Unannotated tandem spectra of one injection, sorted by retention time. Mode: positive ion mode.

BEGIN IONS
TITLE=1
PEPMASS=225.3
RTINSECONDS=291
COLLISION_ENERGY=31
83.2 35
100.1 999
101.2 37
143.2 64
END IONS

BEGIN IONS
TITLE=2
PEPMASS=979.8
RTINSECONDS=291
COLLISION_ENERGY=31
532.1 72
687.2 83
707.2 205
713.2 90
715.5 99
745.3 108
758.9 156
800.8 144
809.3 101
811.6 86
819.4 208
829.1 107
834.1 90
849.4 84
852.0 88
865.6 93
866.4 75
874.1 104
883.4 88
902.0 97
906.5 126
909.1 204
916.7 112
923.2 138
929.9 76
934.8 175
935.7 279
944.3 97
950.2 175
956.5 87
960.3 400
961.5 290
962.3 293
963.7 999
964.7 757
970.1 294
END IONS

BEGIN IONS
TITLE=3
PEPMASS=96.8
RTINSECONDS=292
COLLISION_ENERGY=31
55.1 999
68.2 68
69.2 623
79.2 429
81.1 33
END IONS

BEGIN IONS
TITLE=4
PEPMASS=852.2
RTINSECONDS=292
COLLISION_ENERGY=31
325.1 88
350.4 78
358.3 85
499.0 72
598.2 107
606.4 71
617.1 73
653.6 124
689.9 183
691.6 133
709.2 171
710.5 116
719.6 78
727.4 95
734.3 450
739.1 260
753.3 135
763.4 104
765.6 122
768.8 71
772.7 109
777.0 444
782.4 999
783.3 114
802.7 75
808.3 133
812.9 719
826.5 95
828.6 234
831.6 332
832.7 84
833.5 285
834.8 242
835.8 308
839.4 143
842.3 312
END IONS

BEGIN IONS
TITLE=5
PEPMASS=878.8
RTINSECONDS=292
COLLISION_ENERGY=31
563.2 96
734.2 122
769.5 110
773.5 118
805.4 320
806.7 146
810.4 150
816.6 185
817.3 122
819.5 236
822.1 343
822.8 232
824.3 220
825.7 117
828.9 312
833.1 480
833.7 128
840.8 274
842.8 530
845.9 269
847.3 423
848.4 351
849.7 258
851.5 140
852.3 408
853.6 117
854.4 181
859.2 999
860.3 358
861.1 347
861.7 380
862.5 139
864.5 672
865.4 191
867.4 221
868.5 175
END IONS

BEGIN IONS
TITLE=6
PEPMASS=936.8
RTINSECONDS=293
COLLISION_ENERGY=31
688.9 114
763.2 169
790.0 218
797.7 116
820.5 131
821.7 128
826.9 161
836.0 364
838.2 211
843.1 287
846.5 139
847.6 119
850.0 176
862.5 176
864.0 729
864.7 229
871.1 243
879.8 195
881.8 145
887.5 119
888.3 170
890.3 444
892.5 118
894.6 223
898.4 156
901.1 148
901.9 305
907.9 140
914.4 110
916.6 309
917.7 163
918.6 191
920.0 343
921.3 999
923.1 424
924.2 367
END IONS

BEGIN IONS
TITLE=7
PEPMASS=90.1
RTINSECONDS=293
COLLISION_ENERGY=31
60.2 25
61.4 500
62.1 445
72.0 999
90.0 30
END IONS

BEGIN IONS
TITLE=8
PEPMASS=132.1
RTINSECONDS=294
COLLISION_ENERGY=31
86.1 999
END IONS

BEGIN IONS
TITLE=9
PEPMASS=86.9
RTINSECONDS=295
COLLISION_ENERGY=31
55.1 94
57.1 33
69.1 999
END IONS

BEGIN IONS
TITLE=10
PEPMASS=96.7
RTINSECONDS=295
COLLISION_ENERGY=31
55.3 999
69.1 832
79.1 739
END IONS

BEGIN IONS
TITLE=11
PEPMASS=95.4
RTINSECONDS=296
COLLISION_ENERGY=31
67.0 999
END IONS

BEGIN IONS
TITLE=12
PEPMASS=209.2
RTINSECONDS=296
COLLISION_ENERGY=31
167.1 27
194.2 999
195.2 107
209.2 579
END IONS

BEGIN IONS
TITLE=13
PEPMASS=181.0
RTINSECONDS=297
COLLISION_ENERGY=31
132.1 42
133.2 675
134.1 999
135.1 192
149.1 79
160.9 28
162.0 55
163.1 54
END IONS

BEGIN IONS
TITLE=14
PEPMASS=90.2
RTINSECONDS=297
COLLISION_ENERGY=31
60.7 108
61.4 226
62.1 831
72.0 999
75.8 23
90.2 55
END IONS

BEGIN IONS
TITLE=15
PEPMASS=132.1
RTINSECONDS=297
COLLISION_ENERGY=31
86.1 999
89.1 21
END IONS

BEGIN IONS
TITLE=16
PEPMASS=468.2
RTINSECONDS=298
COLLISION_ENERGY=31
281.1 128
310.9 169
326.3 131
340.7 135
342.9 136
349.2 171
353.3 270
355.5 148
359.4 127
369.9 178
380.3 365
393.2 394
395.2 143
396.2 177
399.1 133
403.1 161
404.1 190
406.5 196
409.1 346
410.5 210
421.5 216
422.6 334
423.5 277
425.0 277
435.3 343
436.8 439
438.7 145
439.8 333
440.9 210
448.5 363
449.4 999
450.4 182
453.7 155
455.7 204
457.0 235
458.3 518
END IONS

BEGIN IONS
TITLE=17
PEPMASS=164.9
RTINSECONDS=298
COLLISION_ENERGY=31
132.0 129
133.1 999
134.0 43
END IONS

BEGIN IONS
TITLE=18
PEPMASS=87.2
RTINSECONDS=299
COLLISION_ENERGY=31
55.1 313
57.1 49
69.1 999
END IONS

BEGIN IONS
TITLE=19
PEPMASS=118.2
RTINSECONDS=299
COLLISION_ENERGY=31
72.1 999
END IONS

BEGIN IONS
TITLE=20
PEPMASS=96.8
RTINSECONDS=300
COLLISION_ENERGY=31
55.1 727
67.2 134
68.0 137
69.2 958
78.2 39
79.0 999
END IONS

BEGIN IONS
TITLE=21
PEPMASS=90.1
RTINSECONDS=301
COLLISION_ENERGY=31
61.3 517
62.1 618
72.1 999
72.9 46
END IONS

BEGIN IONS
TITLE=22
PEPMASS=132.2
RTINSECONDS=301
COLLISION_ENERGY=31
86.1 999
89.1 23
END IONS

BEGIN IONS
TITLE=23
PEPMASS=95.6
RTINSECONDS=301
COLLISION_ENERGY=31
67.1 999
68.3 95
END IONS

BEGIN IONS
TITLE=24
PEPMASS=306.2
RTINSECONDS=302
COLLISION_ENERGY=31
144.9 89
216.7 70
271.2 78
288.9 999
END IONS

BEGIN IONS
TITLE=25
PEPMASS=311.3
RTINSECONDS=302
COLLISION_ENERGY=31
166.9 143
172.9 89
174.1 53
177.1 225
181.1 93
185.2 137
200.3 57
207.4 54
210.2 66
217.1 50
219.2 171
223.2 123
235.2 78
237.2 214
248.9 68
251.2 101
251.9 114
265.1 179
266.3 155
267.4 223
274.9 231
275.8 96
278.1 110
279.1 636
280.1 131
280.9 73
282.3 88
283.1 97
292.4 556
293.2 999
294.5 186
295.3 58
296.3 89
296.9 87
300.9 63
311.3 757
END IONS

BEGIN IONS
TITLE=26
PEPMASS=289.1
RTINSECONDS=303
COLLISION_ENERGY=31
100.2 20
118.2 114
144.2 102
145.1 83
226.0 42
242.0 56
243.1 82
245.2 23
256.0 29
257.1 57
259.0 20
261.1 29
270.2 999
271.2 288
END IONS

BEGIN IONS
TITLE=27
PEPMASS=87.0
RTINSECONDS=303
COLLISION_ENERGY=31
55.2 912
57.2 83
59.1 20
69.1 999
END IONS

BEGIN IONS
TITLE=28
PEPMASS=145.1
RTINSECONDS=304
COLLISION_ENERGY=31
57.2 32
73.2 263
83.1 26
84.2 50
85.2 999
86.2 143
88.2 37
98.2 290
99.1 152
100.1 46
101.1 121
102.1 182
103.2 58
109.1 62
112.4 23
113.2 166
115.1 31
116.0 99
117.1 94
118.1 137
126.3 124
127.2 829
128.2 67
129.0 23
145.2 51
END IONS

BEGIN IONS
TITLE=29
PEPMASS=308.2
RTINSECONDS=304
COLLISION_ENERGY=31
145.0 37
146.0 31
216.9 27
217.8 42
289.3 232
290.0 999
290.9 96
END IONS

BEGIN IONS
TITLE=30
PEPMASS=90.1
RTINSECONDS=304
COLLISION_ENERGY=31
60.3 38
60.9 87
61.9 716
72.1 999
73.2 44
END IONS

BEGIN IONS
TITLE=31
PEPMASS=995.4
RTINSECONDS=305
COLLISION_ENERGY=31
365.4 181
377.4 227
389.0 154
493.7 175
573.3 217
701.1 140
710.3 213
713.6 140
833.0 183
833.6 165
858.6 361
860.1 156
863.4 175
903.2 227
907.3 126
918.2 133
924.8 140
927.3 291
929.4 172
933.5 347
939.2 135
947.4 281
949.0 780
960.9 156
962.6 193
965.3 141
969.3 357
970.0 207
973.4 999
974.6 639
975.3 165
976.9 229
977.8 204
982.6 166
993.7 293
995.7 275
END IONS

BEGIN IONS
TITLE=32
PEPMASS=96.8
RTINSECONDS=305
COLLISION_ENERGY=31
55.2 590
68.5 164
69.1 999
70.2 28
79.1 390
97.1 123
END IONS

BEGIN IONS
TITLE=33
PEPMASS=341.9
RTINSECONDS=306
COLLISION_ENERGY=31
295.1 38
309.1 46
310.2 34
323.2 37
325.0 999
END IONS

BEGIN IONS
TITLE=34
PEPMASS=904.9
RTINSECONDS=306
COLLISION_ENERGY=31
388.0 121
457.4 168
459.7 289
514.4 107
545.1 220
547.0 289
548.6 122
621.5 224
637.2 189
638.7 119
662.3 177
678.9 131
682.4 154
711.8 124
722.5 139
759.8 208
790.8 153
796.2 169
797.8 103
840.8 105
849.7 153
857.7 127
859.9 175
860.6 194
871.6 362
872.3 122
873.2 393
875.4 119
880.8 255
883.4 135
885.4 532
886.6 440
887.6 165
889.7 999
894.7 327
905.0 114
END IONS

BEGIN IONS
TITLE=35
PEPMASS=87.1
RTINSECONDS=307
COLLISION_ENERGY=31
55.0 999
57.1 95
69.1 605
END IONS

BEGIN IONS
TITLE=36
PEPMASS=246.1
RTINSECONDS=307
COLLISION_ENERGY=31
84.2 43
123.1 36
156.2 95
161.2 79
162.2 44
171.3 61
173.1 39
175.1 61
185.0 66
186.2 32
187.2 31
189.0 67
190.2 43
199.1 139
200.0 175
201.1 150
202.0 63
203.0 154
209.3 36
210.4 41
211.2 46
213.0 211
214.2 215
215.0 178
216.3 45
217.2 176
218.3 49
219.0 68
227.2 358
228.3 434
229.2 999
230.2 55
231.1 57
232.1 59
233.0 43
237.7 167
END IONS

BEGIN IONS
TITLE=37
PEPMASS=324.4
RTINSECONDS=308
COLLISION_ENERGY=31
100.2 366
113.2 107
128.2 46
191.2 30
207.3 44
218.3 31
219.3 26
220.3 56
221.3 109
222.3 31
225.2 40
228.3 30
229.3 24
235.2 55
239.3 51
243.2 37
244.2 72
245.2 36
247.3 34
250.3 42
258.3 55
259.3 46
260.2 25
261.3 87
262.3 74
263.4 36
277.3 35
278.3 33
280.3 92
286.3 88
287.3 196
288.3 227
304.5 64
305.3 289
306.4 999
307.4 122
END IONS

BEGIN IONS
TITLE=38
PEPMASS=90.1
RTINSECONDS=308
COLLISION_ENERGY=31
59.7 41
60.7 78
61.8 729
72.1 999
END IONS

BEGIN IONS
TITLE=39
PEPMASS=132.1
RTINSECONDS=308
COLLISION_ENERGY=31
86.1 999
END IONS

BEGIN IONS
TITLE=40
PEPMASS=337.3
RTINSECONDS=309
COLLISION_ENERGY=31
127.1 152
166.9 90
197.0 387
203.3 41
208.3 42
220.6 63
244.2 79
262.1 78
263.2 999
264.1 81
265.4 64
275.2 47
277.2 61
287.5 76
290.1 42
291.3 193
292.1 104
293.1 115
294.4 49
301.2 90
304.3 207
305.1 823
306.6 203
308.1 69
308.8 42
309.5 58
313.6 51
315.8 83
318.1 107
319.3 854
320.4 155
322.6 49
328.0 63
330.1 38
331.3 53
337.3 171
END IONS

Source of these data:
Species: Rattus norvegicus
Instrument: Thermo Q Exactive Orbitrap
Material: brain tissue
Method: positive mode, reversed phase C18-PFP
Sample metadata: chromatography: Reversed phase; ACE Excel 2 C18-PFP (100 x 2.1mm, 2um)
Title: Cocaine administration and withdrawal
Repository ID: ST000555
